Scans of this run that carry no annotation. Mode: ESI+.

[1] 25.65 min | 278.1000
ion 57.071: 3
ion 129.018: 3
ion 133.050: 4
ion 149.023: 26
ion 157.050: 100
ion 158.053: 11
ion 203.091: 4
ion 233.081: 60
ion 261.076: 37

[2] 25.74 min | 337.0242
ion 60.082: 6
ion 136.062: 7
ion 148.062: 8
ion 179.070: 100
ion 204.124: 58
ion 205.128: 7
ion 224.984: 9
ion 252.008: 39
ion 265.987: 16
ion 268.003: 38
ion 280.003: 11
ion 281.982: 15
ion 283.997: 7
ion 292.003: 6
ion 294.990: 11
ion 295.997: 35
ion 299.992: 8
ion 314.008: 19

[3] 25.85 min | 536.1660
ion 91.058: 6
ion 149.045: 11
ion 167.056: 23
ion 179.070: 3
ion 221.085: 3
ion 223.064: 5
ion 239.095: 7
ion 281.051: 12
ion 299.062: 100
ion 300.062: 6
ion 344.976: 9
ion 359.029: 12
ion 415.037: 23
ion 416.037: 2
ion 433.047: 3
ion 503.107: 3

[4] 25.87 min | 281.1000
ion 57.071: 17
ion 58.074: 7
ion 149.023: 94
ion 150.027: 100
ion 151.027: 9
ion 151.075: 3
ion 167.034: 3
ion 168.037: 3
ion 179.070: 12
ion 191.070: 2
ion 193.086: 13
ion 207.065: 9
ion 211.096: 2
ion 221.081: 7
ion 235.060: 8
ion 263.091: 85
ion 264.095: 3
ion 281.102: 18

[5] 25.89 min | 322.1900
ion 62.061: 5
ion 125.021: 13
ion 149.023: 12
ion 157.050: 100
ion 171.138: 5
ion 179.070: 59
ion 193.050: 5
ion 203.091: 46
ion 250.013: 5
ion 253.001: 17
ion 263.023: 15
ion 271.049: 7
ion 277.128: 4
ion 281.033: 78
ion 282.037: 4
ion 299.044: 28
ion 299.061: 4
ion 299.992: 4

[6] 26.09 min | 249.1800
ion 118.078: 17
ion 133.101: 4
ion 150.068: 15
ion 160.125: 11
ion 161.096: 100
ion 162.099: 3
ion 176.120: 20

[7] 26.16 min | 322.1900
ion 89.060: 4
ion 111.117: 3
ion 125.021: 15
ion 149.023: 11
ion 157.050: 100
ion 171.138: 4
ion 179.070: 31
ion 193.050: 3
ion 203.091: 44
ion 213.076: 3
ion 250.013: 3
ion 253.001: 13
ion 263.023: 12
ion 271.049: 5
ion 281.033: 45
ion 281.982: 4
ion 299.044: 14
ion 299.993: 4

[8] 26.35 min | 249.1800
ion 118.078: 17
ion 133.101: 4
ion 150.068: 15
ion 160.125: 11
ion 161.096: 100
ion 162.099: 3
ion 176.120: 21

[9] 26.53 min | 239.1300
ion 59.050: 4
ion 91.055: 4
ion 105.034: 6
ion 163.075: 15
ion 220.097: 100
ion 221.100: 20

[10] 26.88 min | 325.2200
ion 57.071: 14
ion 148.039: 6
ion 149.023: 100
ion 150.027: 11
ion 165.055: 3
ion 167.034: 4
ion 167.070: 2
ion 178.062: 7
ion 179.070: 45
ion 205.086: 5
ion 232.097: 4
ion 241.987: 4
ion 278.102: 4
ion 298.108: 2
ion 307.081: 10

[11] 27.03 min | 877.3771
ion 112.076: 5
ion 203.198: 5
ion 237.896: 4
ion 239.139: 8
ion 243.291: 5
ion 267.134: 20
ion 425.030: 5
ion 514.894: 6
ion 529.954: 5
ion 575.229: 6
ion 593.240: 73
ion 594.246: 5
ion 611.251: 23
ion 702.647: 5
ion 705.296: 5
ion 765.320: 9
ion 859.365: 7
ion 877.376: 100

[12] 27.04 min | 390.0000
ion 114.092: 9
ion 179.070: 4
ion 223.064: 5
ion 245.044: 4
ion 290.023: 18
ion 299.061: 4
ion 300.008: 8
ion 318.018: 25
ion 328.003: 13
ion 330.989: 4
ion 346.013: 12
ion 347.993: 6
ion 355.070: 3
ion 364.024: 100
ion 365.027: 5
ion 371.993: 32
ion 372.997: 4
ion 390.003: 74

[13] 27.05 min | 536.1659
ion 91.058: 6
ion 149.045: 8
ion 167.056: 23
ion 221.085: 3
ion 223.064: 6
ion 239.095: 10
ion 281.051: 11
ion 299.062: 100
ion 300.061: 7
ion 344.976: 10
ion 359.028: 13
ion 415.036: 25
ion 416.037: 3
ion 444.097: 2

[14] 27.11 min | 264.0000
ion 101.060: 5
ion 111.044: 4
ion 129.055: 5
ion 139.039: 5
ion 157.050: 6
ion 187.097: 11
ion 193.050: 6
ion 207.065: 4
ion 217.086: 27
ion 218.089: 6
ion 222.969: 9
ion 223.064: 4
ion 225.043: 4
ion 235.060: 8
ion 240.979: 100
ion 245.138: 15
ion 247.060: 5
ion 258.990: 58

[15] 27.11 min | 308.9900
ion 59.050: 8
ion 117.091: 5
ion 150.031: 5
ion 195.982: 3
ion 213.992: 10
ion 223.977: 20
ion 224.001: 5
ion 232.003: 11
ion 235.060: 8
ion 241.987: 26
ion 244.975: 5
ion 249.956: 9
ion 262.985: 4
ion 267.966: 51
ion 273.039: 4
ion 285.977: 100
ion 286.980: 3
ion 291.050: 5

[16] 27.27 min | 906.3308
ion 68.878: 7
ion 112.076: 8
ion 164.107: 13
ion 182.958: 8
ion 291.977: 7
ion 323.069: 13
ion 325.235: 8
ion 342.300: 8
ion 363.862: 8
ion 435.122: 11
ion 475.353: 9
ion 604.181: 8
ion 622.193: 46
ion 640.203: 9
ion 732.943: 13
ion 756.680: 8
ion 888.317: 13
ion 906.330: 100

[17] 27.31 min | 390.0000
ion 272.013: 3
ion 281.982: 3
ion 290.023: 18
ion 300.008: 8
ion 318.018: 27
ion 328.003: 12
ion 330.990: 4
ion 336.029: 2
ion 346.013: 16
ion 364.024: 100
ion 365.027: 3
ion 371.993: 29
ion 390.003: 73

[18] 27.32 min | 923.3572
ion 244.053: 4
ion 267.134: 6
ion 323.067: 4
ion 435.123: 5
ion 489.240: 5
ion 580.125: 4
ion 604.184: 5
ion 622.193: 43
ion 695.345: 4
ion 732.980: 12
ion 734.157: 4
ion 734.245: 6
ion 741.576: 4
ion 867.376: 4
ion 877.375: 15
ion 888.318: 20
ion 906.330: 100
ion 907.333: 15

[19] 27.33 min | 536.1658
ion 91.058: 4
ion 149.045: 8
ion 167.055: 25
ion 221.084: 3
ion 223.064: 6
ion 239.095: 10
ion 281.051: 10
ion 299.062: 100
ion 300.062: 6
ion 344.977: 11
ion 355.070: 3
ion 359.029: 13
ion 415.037: 26
ion 416.037: 3
ion 503.107: 3

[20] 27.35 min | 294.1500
ion 95.050: 4
ion 96.057: 6
ion 101.060: 7
ion 109.029: 4
ion 111.044: 3
ion 123.044: 6
ion 139.039: 8
ion 140.047: 3
ion 141.055: 24
ion 142.058: 3
ion 155.034: 10
ion 157.050: 100
ion 203.091: 25
ion 219.065: 4
ion 227.023: 3
ion 243.017: 6
ion 247.060: 10
ion 275.055: 6

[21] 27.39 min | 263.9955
ion 101.060: 3
ion 129.055: 3
ion 139.039: 3
ion 157.050: 5
ion 187.097: 6
ion 198.990: 3
ion 217.086: 15
ion 218.090: 3
ion 222.969: 9
ion 223.064: 4
ion 225.043: 3
ion 235.060: 6
ion 240.979: 100
ion 241.983: 4
ion 245.081: 3
ion 245.138: 8
ion 258.990: 55
ion 263.995: 3

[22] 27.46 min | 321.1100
ion 61.040: 3
ion 122.060: 17
ion 123.044: 6
ion 125.021: 12
ion 138.055: 12
ion 139.039: 5
ion 149.023: 3
ion 151.039: 31
ion 157.050: 4
ion 165.066: 4
ion 215.070: 2
ion 217.086: 3
ion 232.097: 4
ion 242.081: 19
ion 243.065: 13
ion 260.092: 100
ion 261.095: 4
ion 286.071: 2

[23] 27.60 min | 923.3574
ion 112.076: 5
ion 256.226: 3
ion 267.134: 4
ion 323.069: 3
ion 435.121: 3
ion 488.033: 3
ion 622.194: 28
ion 640.206: 3
ion 709.570: 3
ion 731.579: 5
ion 732.772: 14
ion 734.244: 9
ion 817.326: 3
ion 868.507: 3
ion 877.383: 8
ion 888.322: 17
ion 906.329: 100
ion 907.330: 9

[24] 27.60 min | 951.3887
ion 87.968: 3
ion 93.063: 3
ion 235.732: 3
ion 267.133: 3
ion 278.992: 3
ion 282.341: 3
ion 450.960: 3
ion 462.983: 3
ion 514.016: 3
ion 515.022: 3
ion 604.183: 4
ion 622.192: 35
ion 640.205: 6
ion 733.046: 4
ion 734.248: 13
ion 888.316: 16
ion 906.330: 100
ion 907.329: 14

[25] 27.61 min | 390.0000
ion 86.097: 3
ion 114.092: 7
ion 149.023: 3
ion 223.064: 7
ion 290.023: 16
ion 299.062: 4
ion 300.007: 10
ion 318.018: 28
ion 328.002: 14
ion 330.990: 5
ion 346.013: 14
ion 347.993: 7
ion 348.999: 4
ion 355.069: 4
ion 364.024: 100
ion 365.027: 5
ion 371.993: 28
ion 390.003: 74

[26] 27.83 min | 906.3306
ion 112.076: 9
ion 164.107: 4
ion 180.102: 5
ion 223.144: 5
ion 267.134: 16
ion 295.074: 14
ion 297.089: 4
ion 311.069: 5
ion 321.054: 5
ion 323.069: 18
ion 435.121: 10
ion 450.109: 9
ion 604.180: 12
ion 622.194: 53
ion 640.205: 17
ion 734.246: 18
ion 888.317: 27
ion 906.330: 100

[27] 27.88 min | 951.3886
ion 267.134: 5
ion 295.074: 3
ion 323.069: 4
ion 604.184: 6
ion 622.193: 29
ion 640.204: 6
ion 734.243: 12
ion 794.275: 3
ion 888.321: 17
ion 906.330: 100
ion 907.333: 14

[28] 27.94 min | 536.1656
ion 91.058: 5
ion 149.045: 10
ion 167.055: 27
ion 221.084: 3
ion 223.064: 7
ion 239.095: 10
ion 281.051: 11
ion 299.062: 100
ion 300.062: 6
ion 344.976: 12
ion 347.092: 3
ion 359.028: 13
ion 365.101: 5
ion 381.097: 5
ion 415.037: 26
ion 416.037: 2
ion 503.106: 3

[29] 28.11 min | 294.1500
ion 96.057: 5
ion 101.060: 7
ion 109.029: 6
ion 111.044: 4
ion 123.044: 5
ion 139.039: 10
ion 141.055: 23
ion 155.034: 10
ion 157.050: 100
ion 203.091: 27
ion 221.081: 4
ion 231.065: 4
ion 235.060: 5
ion 247.060: 11
ion 249.076: 4
ion 259.060: 7
ion 275.055: 5
ion 277.071: 4

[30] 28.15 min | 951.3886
ion 267.134: 6
ion 323.069: 2
ion 604.180: 5
ion 622.193: 28
ion 640.202: 8
ion 734.245: 14
ion 878.334: 2
ion 888.320: 18
ion 889.315: 2
ion 906.330: 100
ion 907.332: 13

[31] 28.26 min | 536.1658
ion 91.058: 7
ion 149.045: 9
ion 167.055: 28
ion 223.064: 6
ion 239.095: 9
ion 281.050: 11
ion 299.062: 100
ion 300.062: 7
ion 337.106: 4
ion 344.977: 13
ion 353.101: 3
ion 359.028: 14
ion 363.086: 3
ion 381.097: 9
ion 399.108: 3
ion 415.036: 24
ion 416.037: 4
ion 519.129: 3

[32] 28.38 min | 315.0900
ion 91.055: 100
ion 92.058: 55
ion 149.023: 39
ion 150.027: 33
ion 151.028: 2
ion 217.050: 2
ion 233.044: 6
ion 265.987: 2
ion 287.091: 11
ion 297.076: 3
ion 315.086: 64

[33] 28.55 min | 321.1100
ion 61.040: 3
ion 122.060: 15
ion 123.044: 6
ion 138.055: 12
ion 139.039: 5
ion 149.023: 3
ion 151.039: 32
ion 157.050: 5
ion 165.066: 5
ion 217.086: 4
ion 232.097: 5
ion 242.081: 19
ion 243.065: 14
ion 259.096: 5
ion 260.092: 100
ion 261.095: 5
ion 287.091: 6
ion 305.102: 3

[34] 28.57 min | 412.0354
ion 100.113: 3
ion 195.065: 5
ion 217.047: 3
ion 229.987: 2
ion 273.992: 2
ion 289.060: 4
ion 301.987: 11
ion 319.998: 10
ion 329.982: 16
ion 347.992: 100
ion 348.998: 13
ion 365.066: 3
ion 366.003: 32
ion 367.006: 3
ion 369.125: 2
ion 371.008: 3
ion 393.060: 2

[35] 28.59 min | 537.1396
ion 91.058: 7
ion 149.045: 13
ion 167.055: 26
ion 239.095: 9
ion 281.050: 11
ion 299.061: 100
ion 300.062: 32
ion 337.107: 29
ion 344.976: 11
ion 353.102: 20
ion 359.029: 10
ion 363.086: 21
ion 381.097: 57
ion 399.107: 19
ion 415.036: 21
ion 416.037: 13
ion 473.123: 7
ion 519.129: 15

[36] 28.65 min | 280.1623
ion 57.071: 12
ion 149.023: 100
ion 150.027: 13
ion 167.034: 3

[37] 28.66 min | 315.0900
ion 91.055: 100
ion 92.058: 54
ion 93.061: 2
ion 123.044: 3
ion 149.023: 43
ion 150.027: 32
ion 151.028: 2
ion 151.039: 3
ion 165.055: 2
ion 217.050: 7
ion 227.994: 3
ion 233.044: 10
ion 255.065: 3
ion 269.081: 2
ion 287.091: 17
ion 297.075: 4
ion 315.086: 93

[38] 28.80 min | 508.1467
ion 136.062: 14
ion 287.055: 100
ion 288.058: 4
ion 315.050: 2
ion 327.086: 2
ion 355.081: 22
ion 369.097: 3
ion 373.092: 25
ion 374.095: 2

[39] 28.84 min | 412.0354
ion 100.113: 5
ion 195.065: 3
ion 217.047: 4
ion 229.987: 2
ion 273.992: 3
ion 287.055: 4
ion 288.058: 5
ion 289.060: 9
ion 301.987: 10
ion 319.998: 8
ion 329.982: 17
ion 346.101: 3
ion 347.993: 100
ion 348.998: 10
ion 366.003: 34
ion 371.008: 3
ion 393.061: 2

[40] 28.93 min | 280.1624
ion 57.071: 12
ion 141.055: 3
ion 149.023: 100
ion 150.027: 13
ion 167.034: 3

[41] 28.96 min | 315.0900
ion 91.055: 100
ion 92.058: 57
ion 123.044: 4
ion 137.060: 3
ion 149.023: 44
ion 149.060: 3
ion 150.027: 32
ion 151.027: 3
ion 151.039: 3
ion 177.055: 5
ion 217.050: 3
ion 233.044: 22
ion 259.096: 3
ion 269.081: 3
ion 287.091: 16
ion 297.076: 4
ion 299.091: 3
ion 315.086: 92

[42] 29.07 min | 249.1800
ion 118.078: 17
ion 133.101: 3
ion 139.039: 6
ion 144.081: 5
ion 150.068: 14
ion 151.039: 3
ion 160.125: 11
ion 161.096: 100
ion 162.099: 3
ion 175.075: 3
ion 176.120: 19
ion 203.070: 6
ion 203.118: 5
ion 221.081: 6
ion 231.065: 5

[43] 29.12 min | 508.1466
ion 136.062: 16
ion 287.055: 100
ion 288.059: 5
ion 327.086: 3
ion 355.081: 23
ion 373.092: 23
ion 374.095: 2
ion 383.076: 2

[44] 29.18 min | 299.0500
ion 123.044: 7
ion 125.060: 14
ion 139.039: 8
ion 141.055: 44
ion 151.039: 7
ion 211.058: 18
ion 217.086: 7
ion 225.074: 5
ion 235.096: 43
ion 236.100: 11
ion 245.081: 9
ion 257.248: 6
ion 263.091: 24
ion 271.079: 10
ion 271.096: 20
ion 281.102: 100
ion 282.105: 22
ion 299.052: 27

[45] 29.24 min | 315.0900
ion 91.055: 56
ion 92.058: 32
ion 123.044: 3
ion 137.060: 2
ion 149.023: 24
ion 149.060: 2
ion 150.027: 18
ion 151.039: 3
ion 165.055: 2
ion 177.055: 3
ion 233.044: 15
ion 241.086: 2
ion 245.081: 2
ion 259.097: 3
ion 269.081: 2
ion 287.091: 15
ion 297.076: 3
ion 315.086: 100

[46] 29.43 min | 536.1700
ion 91.058: 6
ion 149.045: 10
ion 167.055: 24
ion 223.064: 8
ion 239.095: 7
ion 281.051: 11
ion 299.062: 100
ion 300.061: 7
ion 337.107: 9
ion 344.976: 9
ion 353.101: 7
ion 359.028: 9
ion 363.086: 9
ion 381.097: 21
ion 399.107: 9
ion 415.036: 22
ion 491.133: 5
ion 519.128: 16

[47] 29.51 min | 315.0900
ion 91.055: 100
ion 92.058: 54
ion 123.044: 8
ion 137.060: 5
ion 149.023: 43
ion 150.027: 33
ion 151.027: 3
ion 151.039: 5
ion 165.055: 4
ion 177.055: 5
ion 233.044: 32
ion 245.081: 4
ion 259.096: 6
ion 269.081: 4
ion 273.076: 3
ion 287.091: 14
ion 297.076: 5
ion 315.086: 77

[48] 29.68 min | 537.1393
ion 139.039: 9
ion 167.056: 30
ion 191.070: 11
ion 239.095: 10
ion 281.051: 11
ion 299.062: 100
ion 300.062: 34
ion 337.107: 50
ion 353.102: 33
ion 359.028: 12
ion 363.086: 33
ion 381.097: 91
ion 399.107: 35
ion 415.036: 22
ion 416.037: 12
ion 473.124: 9
ion 491.133: 10
ion 519.128: 24

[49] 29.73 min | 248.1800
ion 111.044: 9
ion 118.078: 13
ion 123.044: 7
ion 139.039: 29
ion 144.081: 100
ion 150.068: 12
ion 151.039: 10
ion 160.125: 9
ion 161.096: 83
ion 175.075: 14
ion 176.120: 16
ion 186.091: 8
ion 187.075: 6
ion 203.070: 20
ion 203.118: 93
ion 221.081: 42
ion 229.049: 7
ion 231.065: 17

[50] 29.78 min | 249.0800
ion 111.044: 4
ion 118.078: 16
ion 123.044: 3
ion 133.101: 4
ion 139.039: 14
ion 144.081: 23
ion 150.068: 14
ion 151.039: 6
ion 160.125: 11
ion 161.096: 100
ion 175.075: 7
ion 176.120: 20
ion 203.070: 10
ion 203.118: 19
ion 204.121: 4
ion 221.081: 19
ion 221.117: 3
ion 231.065: 8

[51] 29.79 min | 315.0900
ion 91.055: 100
ion 92.058: 57
ion 123.044: 8
ion 137.060: 6
ion 149.023: 44
ion 149.060: 4
ion 150.027: 33
ion 151.039: 6
ion 165.055: 5
ion 177.055: 7
ion 233.044: 34
ion 255.065: 4
ion 259.096: 7
ion 269.081: 4
ion 273.075: 4
ion 287.091: 11
ion 297.076: 7
ion 315.086: 64

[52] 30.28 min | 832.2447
ion 123.044: 8
ion 139.039: 7
ion 141.055: 15
ion 233.080: 6
ion 243.065: 5
ion 261.076: 100
ion 279.087: 25
ion 337.106: 17
ion 353.102: 16
ion 363.086: 6
ion 381.097: 78
ion 382.100: 6
ion 397.092: 6
ion 399.107: 55
ion 491.134: 13
ion 501.118: 16
ion 519.129: 88
ion 537.139: 70

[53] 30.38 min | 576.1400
ion 123.044: 41
ion 139.039: 13
ion 141.055: 20
ion 151.039: 74
ion 228.036: 9
ion 233.081: 10
ion 261.076: 100
ion 262.079: 86
ion 263.081: 14
ion 279.086: 20
ion 280.049: 61
ion 280.089: 19
ion 289.054: 46
ion 300.060: 13
ion 317.033: 15
ion 335.043: 9
ion 409.059: 11
ion 559.090: 10

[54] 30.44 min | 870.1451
ion 204.078: 10
ion 276.008: 12
ion 304.003: 6
ion 316.003: 9
ion 329.982: 16
ion 334.013: 11
ion 347.993: 100
ion 348.998: 6
ion 382.049: 15
ion 408.028: 9
ion 409.036: 6
ion 410.045: 11
ion 426.039: 21
ion 452.018: 7
ion 454.034: 6
ion 528.050: 28
ion 556.044: 18
ion 574.054: 6

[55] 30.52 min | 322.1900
ion 121.065: 10
ion 123.044: 11
ion 139.039: 10
ion 139.075: 11
ion 149.023: 16
ion 151.039: 11
ion 157.050: 100
ion 167.070: 24
ion 199.133: 38
ion 203.091: 36
ion 259.097: 12
ion 260.091: 12
ion 261.076: 24
ion 263.092: 8
ion 287.055: 12
ion 287.091: 15
ion 299.992: 15
ion 305.102: 10

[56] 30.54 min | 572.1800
ion 123.044: 19
ion 139.039: 79
ion 140.047: 12
ion 141.055: 50
ion 231.065: 13
ion 232.073: 28
ion 243.065: 13
ion 247.060: 14
ion 259.060: 100
ion 261.076: 20
ion 275.055: 44
ion 277.071: 11
ion 278.079: 57
ion 379.081: 13
ion 397.092: 13
ion 473.123: 21
ion 501.118: 25
ion 519.129: 14

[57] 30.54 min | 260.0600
ion 95.049: 7
ion 111.044: 10
ion 123.044: 100
ion 139.039: 37
ion 143.085: 4
ion 151.039: 7
ion 171.080: 5
ion 177.091: 12
ion 187.075: 12
ion 189.091: 4
ion 199.075: 10
ion 205.086: 11
ion 215.070: 23
ion 217.086: 27
ion 231.065: 5
ion 233.080: 36
ion 243.065: 9
ion 260.063: 12

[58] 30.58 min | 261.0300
ion 95.050: 8
ion 111.044: 11
ion 121.029: 4
ion 123.044: 100
ion 139.039: 36
ion 143.085: 4
ion 151.039: 7
ion 159.080: 4
ion 171.080: 5
ion 177.091: 12
ion 187.075: 12
ion 189.091: 4
ion 199.075: 13
ion 205.086: 12
ion 215.070: 23
ion 217.086: 26
ion 233.081: 35
ion 243.065: 8

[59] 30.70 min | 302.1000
ion 123.044: 11
ion 133.026: 52
ion 134.029: 5
ion 151.075: 3
ion 161.021: 11
ion 162.029: 3
ion 179.070: 6
ion 215.070: 6
ion 217.086: 7
ion 233.081: 7
ion 239.068: 10
ion 243.065: 15
ion 260.092: 37
ion 261.076: 3
ion 283.058: 100
ion 284.061: 31
ion 285.112: 11
ion 302.101: 6

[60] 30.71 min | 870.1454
ion 204.078: 7
ion 232.073: 7
ion 276.008: 10
ion 316.003: 7
ion 329.982: 14
ion 334.013: 10
ion 347.993: 100
ion 348.997: 7
ion 382.050: 13
ion 408.029: 8
ion 410.045: 11
ion 424.024: 6
ion 426.040: 19
ion 436.024: 6
ion 452.019: 7
ion 470.030: 5
ion 528.051: 24
ion 556.045: 19

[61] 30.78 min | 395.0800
ion 193.050: 5
ion 195.065: 5
ion 196.069: 3
ion 207.065: 6
ion 208.069: 5
ion 273.076: 32
ion 286.079: 4
ion 321.076: 8
ion 333.076: 12
ion 339.086: 11
ion 349.071: 36
ion 350.078: 10
ion 358.100: 5
ion 367.081: 94
ion 368.085: 4
ion 377.066: 52
ion 378.070: 3
ion 395.076: 100

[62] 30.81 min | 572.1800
ion 123.044: 19
ion 139.039: 88
ion 141.055: 48
ion 231.065: 11
ion 232.073: 26
ion 243.065: 15
ion 247.060: 14
ion 259.060: 100
ion 260.066: 10
ion 261.076: 20
ion 275.055: 41
ion 278.078: 59
ion 363.086: 11
ion 379.081: 15
ion 397.092: 14
ion 473.123: 18
ion 501.118: 24
ion 519.129: 12

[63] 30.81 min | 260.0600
ion 95.049: 7
ion 111.044: 11
ion 123.044: 100
ion 139.039: 37
ion 143.085: 4
ion 151.039: 7
ion 171.080: 5
ion 177.091: 12
ion 187.075: 12
ion 189.091: 4
ion 199.075: 9
ion 205.086: 11
ion 215.070: 22
ion 217.085: 27
ion 231.065: 5
ion 233.080: 34
ion 243.065: 8
ion 260.063: 8

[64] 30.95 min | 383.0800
ion 125.060: 3
ion 203.070: 3
ion 231.029: 3
ion 244.073: 3
ion 245.044: 4
ion 257.044: 5
ion 259.024: 16
ion 260.032: 8
ion 261.039: 11
ion 289.034: 3
ion 337.071: 5
ion 337.107: 5
ion 355.081: 100
ion 355.115: 19
ion 356.084: 5
ion 365.066: 5
ion 365.100: 11
ion 383.076: 56

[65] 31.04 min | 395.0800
ion 109.029: 3
ion 193.050: 3
ion 195.065: 4
ion 207.065: 3
ion 208.068: 5
ion 231.101: 4
ion 232.105: 10
ion 273.075: 100
ion 291.086: 7
ion 321.076: 4
ion 333.075: 9
ion 339.086: 8
ion 349.070: 27
ion 350.078: 6
ion 359.113: 3
ion 367.081: 66
ion 377.065: 39
ion 395.076: 75

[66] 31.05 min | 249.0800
ion 109.029: 9
ion 118.078: 16
ion 123.044: 2
ion 133.101: 4
ion 139.039: 4
ion 150.068: 14
ion 151.039: 2
ion 160.125: 11
ion 161.096: 100
ion 167.034: 3
ion 176.120: 20
ion 203.070: 4
ion 221.081: 4
ion 231.065: 82
ion 232.069: 2

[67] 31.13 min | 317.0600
ion 123.044: 8
ion 129.055: 9
ion 133.026: 9
ion 137.060: 18
ion 149.021: 15
ion 163.036: 60
ion 177.016: 52
ion 178.024: 40
ion 178.063: 23
ion 179.070: 20
ion 211.096: 15
ion 225.076: 8
ion 243.102: 8
ion 257.081: 14
ion 274.071: 61
ion 299.055: 9
ion 299.091: 11
ion 317.063: 100

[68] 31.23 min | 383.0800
ion 205.047: 2
ion 244.073: 2
ion 245.044: 3
ion 257.044: 5
ion 259.024: 16
ion 259.060: 2
ion 260.031: 6
ion 261.039: 6
ion 309.075: 2
ion 337.071: 2
ion 355.081: 100
ion 355.117: 4
ion 356.084: 5
ion 365.066: 3
ion 365.100: 5
ion 383.076: 40

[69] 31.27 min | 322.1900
ion 123.044: 23
ion 139.039: 23
ion 139.075: 13
ion 149.023: 13
ion 157.050: 100
ion 165.055: 37
ion 183.065: 12
ion 199.133: 40
ion 203.091: 44
ion 244.073: 10
ion 257.081: 28
ion 258.084: 9
ion 259.097: 17
ion 263.091: 7
ion 299.993: 14
ion 303.086: 12
ion 303.112: 7
ion 305.065: 7

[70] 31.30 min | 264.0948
ion 111.044: 6
ion 123.044: 8
ion 124.052: 4
ion 125.060: 31
ion 126.063: 3
ion 139.039: 100
ion 140.042: 10
ion 141.054: 9
ion 264.095: 3

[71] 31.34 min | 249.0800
ion 109.029: 9
ion 111.044: 3
ion 118.078: 16
ion 123.044: 3
ion 124.052: 2
ion 133.101: 4
ion 139.039: 7
ion 150.068: 13
ion 151.039: 5
ion 160.125: 11
ion 161.096: 100
ion 167.034: 3
ion 175.075: 3
ion 176.120: 20
ion 203.070: 6
ion 221.081: 8
ion 231.065: 87
ion 232.068: 3

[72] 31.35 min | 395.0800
ion 231.102: 6
ion 232.105: 11
ion 273.076: 100
ion 274.079: 3
ion 291.086: 5
ion 321.076: 4
ion 333.076: 5
ion 339.086: 5
ion 349.071: 16
ion 350.078: 5
ion 367.081: 39
ion 368.085: 2
ion 377.066: 22
ion 395.076: 47

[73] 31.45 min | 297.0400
ion 97.065: 6
ion 111.044: 5
ion 123.044: 43
ion 124.048: 4
ion 139.039: 28
ion 141.055: 41
ion 142.058: 5
ion 177.091: 4
ion 199.075: 5
ion 215.070: 5
ion 217.086: 20
ion 233.081: 27
ion 234.084: 5
ion 243.065: 4
ion 261.076: 100
ion 262.079: 22
ion 279.086: 12
ion 297.037: 7

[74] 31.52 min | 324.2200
ion 57.071: 14
ion 101.060: 5
ion 123.044: 9
ion 124.052: 4
ion 139.039: 7
ion 141.055: 7
ion 149.023: 100
ion 151.039: 7
ion 167.034: 7
ion 185.044: 8
ion 205.086: 6
ion 219.065: 6
ion 247.060: 18
ion 277.071: 4
ion 283.058: 4
ion 289.071: 38
ion 307.081: 43
ion 308.084: 5

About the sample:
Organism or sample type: Aspergillus nidulans
MS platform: Q Exactive
Preparation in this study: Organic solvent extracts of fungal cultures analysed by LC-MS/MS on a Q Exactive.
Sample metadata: strain: FGSC A4; genotype: rpdA knockdown; extract: organic solvent extract
Dataset: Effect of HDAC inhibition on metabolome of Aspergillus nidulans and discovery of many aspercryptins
